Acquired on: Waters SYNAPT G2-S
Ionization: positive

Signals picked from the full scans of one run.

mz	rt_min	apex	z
209.927	3.58	4.9e2	-
116.974	3.58	3.5e2	-
195.138	3.58	3.3e2	-
135.992	3.58	3.3e2	-
268.910	3.58	3.2e2	-
304.156	3.66	1.2e3	-
461.102	3.66	1.0e3	-
199.020	3.66	9.8e2	-
455.089	3.66	6.7e2	-
401.140	3.66	6.4e2	-
112.956	3.66	5.1e2	-
103.955	3.66	4.0e2	-
471.216	3.72	1.1e3	-
465.171	3.72	1.1e3	-
196.056	3.72	9.4e2	-
285.076	3.72	8.1e2	-
232.996	3.72	7.9e2	-
185.131	3.72	7.5e2	-
318.054	3.72	6.8e2	-
110.974	3.72	5.9e2	-
167.056	3.72	4.6e2	-
459.102	3.72	4.4e2	-
167.974	3.72	4.3e2	-
405.112	3.78	9.2e2	-
477.135	3.78	7.1e2	-
131.951	3.78	6.0e2	-
218.928	3.78	5.0e2	-
223.205	3.78	3.2e2	-
215.106	3.86	1.1e3	-
199.180	3.92	1.3e3	-
142.966	3.92	9.9e2	-
141.983	3.92	5.3e2	-
279.158	3.92	3.7e2	-
171.100	3.92	3.3e2	-
117.959	3.92	3.3e2	-
140.049	4.00	1.0e3	-
113.023	4.00	8.7e2	-
152.987	4.00	8.7e2	-
174.013	4.00	8.4e2	-
167.036	4.00	6.3e2	-
196.975	4.00	5.5e2	-
214.986	4.00	5.2e2	-
326.196	4.06	8.5e2	-
130.966	4.06	4.7e2	-
271.150	4.06	4.5e2	-
342.054	4.06	4.0e2	-
291.031	4.14	6.6e2	-
301.074	4.14	5.5e2	-
449.049	4.14	4.5e2	-
197.129	4.19	1.3e3	-
355.113	4.19	9.0e2	-
170.098	4.19	6.3e2	-
215.127	4.25	8.4e2	-
223.906	4.25	4.1e2	-
179.107	4.39	9.2e2	-
237.147	4.39	7.8e2	-
115.042	4.67	4.7e2	-
181.052	4.67	2.9e2	-
192.925	4.72	3.8e2	-
253.143	4.86	8.3e2	-
165.091	4.86	7.6e2	-
112.956	4.86	7.4e2	-
117.935	4.86	6.8e2	-
226.048	4.86	6.2e2	-
208.944	4.86	6.2e2	-
194.117	4.86	5.2e2	-
110.009	4.86	4.9e2	-
213.110	4.86	4.9e2	-
166.086	4.86	3.9e2	-
282.280	4.86	2.6e2	-
109.101	4.86	1.9e2	-
431.123	4.94	1.1e3	-
135.117	4.94	9.0e2	-
107.086	4.94	6.4e2	-
377.121	4.94	5.2e2	-
149.023	4.94	5.2e2	-
413.143	4.94	3.9e2	-
214.985	4.94	3.7e2	-
457.203	4.94	3.4e2	-
275.127	4.94	2.5e2	-
199.021	5.00	1.1e3	-
251.163	5.00	9.1e2	-
381.153	5.00	7.4e2	-
298.049	5.00	7.0e2	-
156.077	5.00	4.1e2	-
199.180	5.00	3.6e2	-
152.985	5.00	2.8e2	-
317.212	5.00	2.5e2	-
147.117	5.00	2.4e2	-
177.967	5.00	2.0e2	-
171.100	5.00	1.9e2	-
187.112	5.00	1.7e2	-
142.966	5.07	1.1e3	-
385.147	5.07	9.5e2	-
115.054	5.07	9.1e2	-
205.122	5.07	7.8e2	-
437.125	5.07	7.2e2	-
173.078	5.07	7.1e2	-
223.907	5.07	4.9e2	-
209.154	5.07	4.7e2	-
137.096	5.07	3.7e2	-
237.185	5.07	3.3e2	-
174.127	5.07	2.8e2	-
279.159	5.07	2.8e2	-
293.148	5.07	2.0e2	-
190.933	5.13	1.1e3	-
236.938	5.13	1.0e3	-
167.917	5.13	3.7e2	-
111.968	5.13	3.4e2	-
105.034	5.13	3.0e2	-
334.066	5.13	2.4e2	-
259.094	5.13	2.1e2	-
233.151	5.13	2.0e2	-
233.079	5.19	1.0e3	-
209.939	5.19	1.0e3	-
207.103	5.19	9.1e2	-
144.992	5.19	8.9e2	-
151.922	5.19	7.7e2	-
383.133	5.19	7.3e2	-
293.139	5.19	6.5e2	-
181.932	5.19	5.9e2	-
191.143	5.19	4.2e2	-
116.976	5.19	4.2e2	-
245.895	5.19	3.8e2	-
261.111	5.19	3.3e2	-
143.959	5.19	2.7e2	-
201.886	5.19	1.9e2	-
187.126	5.27	6.1e2	-
140.068	5.27	5.7e2	-
124.956	5.27	5.0e2	-
192.948	5.27	4.8e2	-
221.155	5.27	4.3e2	-
116.951	5.27	4.0e2	-
214.918	5.27	3.4e2	-
179.916	5.27	2.5e2	-
131.951	5.32	7.5e2	-
331.208	5.32	6.7e2	-
191.941	5.32	6.3e2	-
237.934	5.32	4.6e2	-
166.083	5.32	3.7e2	-
184.885	5.32	3.1e2	-
112.967	5.32	1.8e2	-
312.084	5.40	1.2e3	-
203.106	5.40	1.0e3	-
170.096	5.40	7.6e2	-
497.142	5.40	7.5e2	-
171.149	5.40	7.4e2	-
218.927	5.40	6.9e2	-
313.076	5.40	4.2e2	-
103.956	5.40	4.2e2	-
102.013	5.40	4.0e2	-
209.190	5.40	3.4e2	-
223.205	5.40	3.3e2	-
222.960	5.40	3.2e2	-
193.916	5.40	2.2e2	-
123.081	5.46	1.2e3	-
114.971	5.46	6.6e2	-
181.072	5.46	5.9e2	-
301.073	5.46	4.9e2	-
101.940	5.46	4.2e2	-
110.976	5.46	3.6e2	-
251.236	5.46	3.2e2	-
145.929	5.46	3.1e2	-
316.211	5.46	2.4e2	-
307.152	5.46	2.2e2	-
158.003	5.46	1.7e2	-
455.082	5.54	1.0e3	-
171.117	5.54	7.6e2	-
331.062	5.54	7.6e2	-
239.059	5.54	6.9e2	-
225.127	5.54	5.1e2	-
301.141	5.54	4.9e2	-
179.064	5.54	4.1e2	-
138.054	5.54	2.5e2	-
271.132	5.60	1.2e3	-
245.078	5.60	1.1e3	-
265.121	5.60	1.0e3	-
115.964	5.60	9.2e2	-
128.062	5.60	7.1e2	-
233.116	5.60	5.5e2	-
136.931	5.60	4.2e2	-
197.131	5.60	4.2e2	-
215.126	5.60	3.7e2	-
183.117	5.60	3.7e2	-
261.131	5.60	3.7e2	-
149.133	5.60	3.2e2	-
195.119	5.60	2.9e2	-
414.268	5.60	2.9e2	-
486.233	5.65	8.8e2	-
233.114	5.65	7.6e2	-
195.137	5.65	6.7e2	-
141.069	5.65	5.1e2	-
193.122	5.65	5.1e2	-
301.076	5.65	4.6e2	-
185.116	5.65	4.5e2	-
209.927	5.65	4.1e2	-
175.111	5.65	3.8e2	-
217.104	5.73	9.4e2	-
453.207	5.73	6.6e2	-
130.966	5.73	6.1e2	-
